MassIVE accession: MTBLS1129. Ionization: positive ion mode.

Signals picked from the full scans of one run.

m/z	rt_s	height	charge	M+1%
598.308	201	3.7e3	2	56
952.963	201	3.6e3	-	-
940.292	201	2.6e4	-	-
939.738	201	2.3e4	3	205
769.609	201	2.0e4	-	-
772.692	201	6.6e3	-	-
850.062	201	6.0e3	-	-
846.776	201	4.1e3	-	-
722.883	201	4.0e3	2	78
940.514	202	1.0e4	-	-
849.859	202	8.4e3	-	-
563.763	202	7.3e3	2	63
944.174	202	6.9e3	-	-
490.779	202	6.9e3	2	36
940.623	202	5.8e3	-	-
944.502	202	5.1e3	-	-
943.953	202	4.8e3	3	137
562.635	202	4.3e3	3	97
944.400	202	6.2e3	-	-
521.299	202	5.8e3	3	84
944.514	202	5.3e3	-	-
942.399	202	6.0e3	-	-
888.063	203	7.1e3	-	-
887.832	203	1.0e4	-	-
999.194	203	4.9e3	-	-
341.132	203	3.8e3	-	-
692.387	203	4.0e3	-	-
90.526	203	3.7e3	-	-
830.458	204	1.8e4	-	-
754.962	204	1.4e4	-	-
922.617	204	1.2e4	-	-
922.504	204	1.2e4	-	-
922.725	204	1.0e4	-	-
922.838	204	7.6e3	-	-
692.215	204	7.4e3	-	-
919.440	204	6.7e3	2	77
999.131	204	6.5e3	-	-
922.947	204	5.4e3	-	-
613.297	204	4.9e3	3	81
625.944	204	4.2e3	-	-
830.354	204	1.6e4	-	-
755.145	204	1.2e4	-	-
991.500	204	4.8e3	-	-
760.588	204	4.7e3	-	-
317.187	204	4.4e3	-	-
388.081	204	9.0e3	-	-
180.101	204	6.0e3	-	-
427.676	204	4.6e3	-	-
718.376	205	1.0e4	1	16
599.145	205	5.1e3	-	-
718.977	205	4.9e3	-	-
649.667	205	4.4e3	3	103
718.577	205	1.1e4	-	-
718.776	205	8.4e3	-	-
718.176	205	4.8e3	-	-
637.341	205	3.9e3	-	-
388.191	205	9.3e3	-	-
231.910	205	5.5e3	-	-
764.701	205	4.0e3	-	-
203.064	206	1.3e4	-	-
140.998	206	7.0e3	-	-
657.830	206	4.4e3	-	-
298.045	206	4.0e3	-	-
826.095	207	4.6e3	3	139
273.955	207	4.5e3	-	-
774.707	207	4.2e3	-	-
743.784	207	1.1e4	-	-
743.895	207	8.9e3	-	-
676.265	207	8.6e3	-	-
676.446	207	6.9e3	-	-
826.320	207	6.8e3	-	-
774.513	207	5.3e3	-	-
929.492	207	3.7e3	-	-
860.445	207	3.5e3	-	-
826.208	207	6.0e3	-	-
721.179	207	5.9e3	-	-
721.074	207	5.7e3	3	73
545.644	207	5.3e3	3	91
811.201	207	5.3e3	-	-
744.086	207	5.1e3	-	-
826.537	207	4.2e3	-	-
811.448	207	3.6e3	-	-
721.299	208	5.5e3	-	-
678.749	208	7.7e3	-	-
257.979	208	3.9e3	-	-
775.427	208	2.9e4	-	-
834.994	208	2.3e4	-	-
775.574	208	2.2e4	-	-
835.149	208	2.0e4	-	-
724.070	208	1.1e4	-	-
904.829	208	6.1e3	-	-
573.278	208	6.0e3	2	65
835.455	208	4.6e3	-	-
395.172	208	4.3e3	3	59
592.251	208	4.0e3	-	-
835.301	209	1.0e4	-	-
236.999	209	5.6e3	-	-
775.862	209	4.7e3	-	-
304.248	209	8.6e3	-	-
231.907	209	6.4e3	-	-
780.549	209	3.6e3	-	-
229.139	209	7.6e3	-	-
218.974	210	3.7e3	-	-
709.039	210	5.9e3	3	109
608.180	210	3.7e3	-	-
331.208	210	9.3e3	-	-
709.542	210	4.3e3	-	-
98.983	211	5.0e3	-	-
318.878	211	1.2e4	-	-
101.950	211	8.0e3	-	-
273.955	211	5.7e3	-	-
939.946	211	3.6e3	-	-
657.749	211	3.5e3	-	-
690.048	212	2.8e4	-	-
689.879	212	2.5e4	3	102
827.856	212	2.1e4	-	-
828.056	212	1.6e4	-	-
690.386	212	1.6e4	-	-
827.655	212	1.5e4	1	22
255.945	212	1.3e4	-	-
828.258	212	1.2e4	-	-
689.710	212	1.0e4	-	-
828.456	212	7.4e3	-	-
696.366	212	4.9e3	-	-
696.205	212	4.6e3	3	91
520.247	212	9.6e3	1	25
827.446	212	6.8e3	-	-
835.443	212	5.8e3	-	-
193.131	213	5.1e3	-	-
683.359	213	4.1e3	-	-
847.958	213	1.3e4	2	68
402.227	213	6.0e3	-	-
678.771	214	1.9e4	-	-
678.576	214	1.8e4	-	-
678.972	214	1.2e4	-	-
678.372	214	1.1e4	-	-
847.709	214	8.6e3	2	165
679.172	214	6.4e3	-	-
686.359	214	4.8e3	-	-
686.573	214	3.5e3	-	-
827.645	214	9.0e3	-	-
297.051	215	2.0e4	-	-
319.032	215	1.1e4	-	-
298.045	215	4.9e3	-	-
126.995	215	3.8e3	-	-
476.908	216	1.6e4	3	85
687.690	216	5.7e3	3	91
825.433	216	5.6e3	-	-
825.220	216	5.2e3	-	-
825.023	216	4.8e3	-	-
733.828	216	3.6e3	2	71
714.855	216	1.4e4	2	65
706.870	216	1.4e4	2	79
613.344	216	1.0e4	2	65
687.852	216	6.0e3	-	-
698.587	216	5.1e3	-	-
607.552	216	6.1e3	-	-
236.168	217	5.6e3	-	-
607.301	217	4.6e3	2	94
743.136	217	3.5e3	-	-
743.264	217	3.5e3	-	-
295.050	217	5.3e3	-	-
149.059	217	1.6e4	-	-
239.966	217	7.8e3	-	-
199.130	217	6.2e3	-	-
646.573	218	2.1e4	-	-
647.075	218	8.0e3	-	-
861.759	218	6.4e3	3	82
671.016	218	4.8e3	-	-
804.815	218	4.4e3	-	-
670.850	218	4.2e3	3	89
656.064	218	3.7e3	-	-
646.322	218	1.4e4	2	106
236.999	218	5.6e3	-	-
312.151	218	5.0e3	-	-
805.015	218	4.6e3	-	-
82.014	218	6.0e3	-	-
234.206	219	4.2e3	-	-
331.204	219	2.2e4	1	17
255.945	219	1.1e4	-	-
218.148	219	5.1e3	-	-
218.974	219	3.9e3	-	-
799.439	220	5.5e3	-	-
958.922	220	4.0e3	-	-
799.104	220	8.4e3	2	50
798.929	220	5.7e3	3	137
61.008	220	4.7e3	-	-
958.716	220	3.5e3	-	-
81.520	221	1.3e4	-	-
255.942	221	1.1e4	-	-
884.676	221	5.4e3	-	-
884.478	221	5.1e3	-	-
198.939	221	5.0e3	-	-
737.571	221	4.7e3	-	-
784.577	221	4.6e3	-	-
126.989	221	4.1e3	-	-
711.399	221	4.0e3	-	-
737.402	221	5.8e3	-	-
884.880	221	4.1e3	-	-
737.736	221	3.7e3	-	-
165.046	222	6.9e3	-	-
726.643	222	3.5e3	-	-
316.144	222	3.0e4	2	37
297.170	222	2.1e4	2	42
325.149	222	1.5e4	2	36
631.283	222	8.7e3	-	-
358.121	222	4.5e3	-	-
593.582	223	2.9e4	-	-
343.164	223	9.5e3	-	-
615.312	223	7.0e3	1	37
344.169	223	6.4e3	-	-
298.043	223	3.9e3	-	-
324.138	223	3.7e3	-	-
296.162	223	6.1e3	2	38
215.092	223	5.1e3	-	-
315.136	224	7.0e3	2	40
317.151	224	5.8e3	-	-
257.975	224	3.7e3	-	-
124.086	225	5.4e3	-	-
199.188	225	4.6e3	-	-
337.226	225	4.5e3	-	-
126.994	225	3.7e3	-	-
764.414	225	3.8e3	-	-
218.151	226	5.2e3	-	-
740.033	226	3.9e3	-	-
914.691	226	1.4e4	-	-
921.481	226	6.2e3	-	-
773.413	226	4.2e3	-	-
773.169	226	4.0e3	-	-
853.458	226	3.9e3	-	-
892.990	226	3.9e3	-	-
762.248	227	3.0e4	-	-
914.495	227	2.8e4	-	-
761.582	227	1.8e4	1	51
913.691	227	1.2e4	-	-
768.239	227	1.1e4	-	-
921.684	227	8.5e3	-	-
922.084	227	5.8e3	-	-
765.577	227	4.9e3	-	-
918.492	227	4.8e3	-	-
918.687	227	4.4e3	-	-
934.005	227	4.0e3	-	-
767.899	227	4.0e3	-	-
658.491	227	3.5e3	-	-
765.408	227	3.5e3	3	120
167.085	227	1.7e4	-	-
768.070	227	8.0e3	3	122
768.568	227	6.7e3	-	-
732.554	227	4.2e3	-	-
658.777	227	4.1e3	-	-
921.878	227	6.3e3	-	-
401.113	227	3.6e3	-	-
385.147	228	3.0e4	1	15
478.328	228	4.5e3	-	-
255.942	229	1.0e4	-	-
231.907	229	5.8e3	-	-
204.173	229	4.4e3	-	-
398.762	230	9.2e3	2	48
844.250	230	8.4e3	-	-
844.447	230	7.0e3	-	-
844.044	230	6.1e3	-	-
844.651	230	4.5e3	-	-
732.551	230	4.5e3	-	-
808.570	230	4.1e3	-	-
733.358	230	3.5e3	-	-
786.592	230	5.5e3	-	-
315.177	230	3.6e3	-	-
399.768	231	5.7e3	-	-
165.069	231	2.4e4	-	-
152.061	231	1.7e4	-	-
166.075	231	6.1e3	-	-
788.614	231	3.7e3	-	-
806.566	231	3.6e3	-	-
361.200	231	4.4e3	-	-
754.522	232	4.1e3	-	-
806.559	233	3.6e3	-	-
724.524	233	4.4e3	-	-
822.439	234	4.0e3	-	-
780.550	234	1.8e4	1	50
727.004	234	1.4e4	-	-
806.575	234	4.8e3	1	61
782.565	235	1.3e4	-	-
723.389	235	9.8e3	-	-
694.143	235	7.2e3	-	-
861.008	235	5.0e3	-	-
983.999	235	4.3e3	-	-
774.914	235	1.2e4	-	-
784.582	235	9.1e3	-	-
897.709	235	8.8e3	-	-
986.166	235	4.9e3	-	-
774.845	235	1.5e4	-	-
898.007	235	5.6e3	-	-
929.440	236	7.0e3	-	-
760.583	236	2.4e4	-	-
834.443	236	1.3e4	-	-
786.598	236	9.6e3	-	-
903.983	236	6.0e3	-	-
399.770	236	4.7e3	-	-
759.570	236	1.4e4	-	-
723.323	236	1.1e4	-	-
783.569	236	6.8e3	-	-
772.996	236	5.0e3	-	-
788.615	236	4.7e3	-	-
408.120	237	1.3e4	-	-
430.103	237	1.0e4	-	-
873.206	237	8.4e3	-	-
841.619	238	2.1e4	-	-
946.753	238	8.2e3	-	-
739.963	238	6.4e3	-	-
797.324	238	2.6e4	-	-
946.627	238	1.4e4	-	-
841.725	238	1.3e4	-	-
761.590	238	9.5e3	1	50
765.307	238	5.3e3	-	-
890.882	238	3.0e4	-	-
688.688	238	2.7e4	-	-
832.338	238	5.2e3	-	-
801.418	238	4.8e3	-	-
891.187	239	7.8e3	-	-
690.235	239	6.5e3	-	-
806.573	239	3.8e3	-	-
842.605	239	8.7e3	-	-
657.230	239	4.1e3	-	-
903.644	239	3.8e3	-	-
723.382	239	8.9e3	-	-
941.437	239	5.8e3	-	-
800.111	240	7.1e3	-	-
941.492	240	5.8e3	-	-
841.669	240	1.2e4	-	-
724.518	240	4.1e3	-	-
881.586	240	8.9e3	-	-
936.739	240	6.6e3	-	-
763.504	240	4.2e3	-	-
787.609	240	3.9e3	-	-
764.399	240	3.7e3	-	-
992.518	241	1.1e4	-	-
832.606	241	9.9e3	-	-
953.996	241	5.1e3	-	-
999.955	241	4.5e3	-	-
992.776	241	1.4e4	-	-
795.268	241	5.0e3	-	-
757.745	241	4.9e3	-	-
272.936	241	4.3e3	-	-
832.836	242	6.3e3	-	-
728.801	242	4.1e3	-	-
941.322	242	5.3e3	-	-
838.023	242	4.5e3	-	-
841.392	242	1.9e4	-	-
762.496	243	4.7e3	-	-
808.571	243	4.6e3	-	-
883.413	243	4.4e3	-	-
799.472	243	3.5e3	-	-
239.966	243	3.9e3	-	-
941.554	243	3.7e3	-	-
992.456	243	7.4e3	-	-
841.167	244	1.2e4	-	-
946.686	244	5.9e3	-	-
889.018	244	4.3e3	-	-
723.250	244	6.2e3	-	-
846.609	244	4.5e3	-	-
847.280	245	1.3e4	-	-
846.778	245	1.2e4	3	173
842.391	245	8.5e3	-	-
846.945	245	1.9e4	2	53
512.197	245	8.0e3	-	-
366.140	245	8.0e3	-	-
853.435	245	5.8e3	-	-
853.274	245	4.5e3	-	-
741.262	245	3.7e3	-	-
781.558	245	1.5e4	-	-
934.142	245	5.8e3	-	-
897.760	245	3.6e3	-	-
803.265	246	4.6e3	-	-
782.104	246	4.5e3	-	-
788.615	246	4.9e3	-	-
247.106	247	1.4e4	-	-
688.549	247	9.9e3	-	-
797.268	247	9.2e3	-	-
657.235	247	7.1e3	-	-
989.516	247	6.6e3	3	110
831.437	247	3.7e3	-	-
989.682	247	8.3e3	-	-
989.505	247	6.9e3	3	105
990.014	247	5.3e3	-	-
296.117	248	5.3e3	-	-
995.830	248	4.9e3	3	96
996.013	248	4.4e3	-	-
808.586	248	4.3e3	-	-
579.203	248	4.0e3	-	-
579.863	248	3.7e3	-	-
988.703	248	7.3e3	-	-
988.525	248	6.9e3	-	-
882.473	248	6.0e3	-	-
772.617	248	4.3e3	-	-
858.464	248	3.5e3	-	-
841.626	249	6.0e3	-	-
601.712	249	4.1e3	-	-
797.322	249	5.6e3	-	-
722.199	250	6.9e3	1	46
375.233	250	4.3e3	-	-
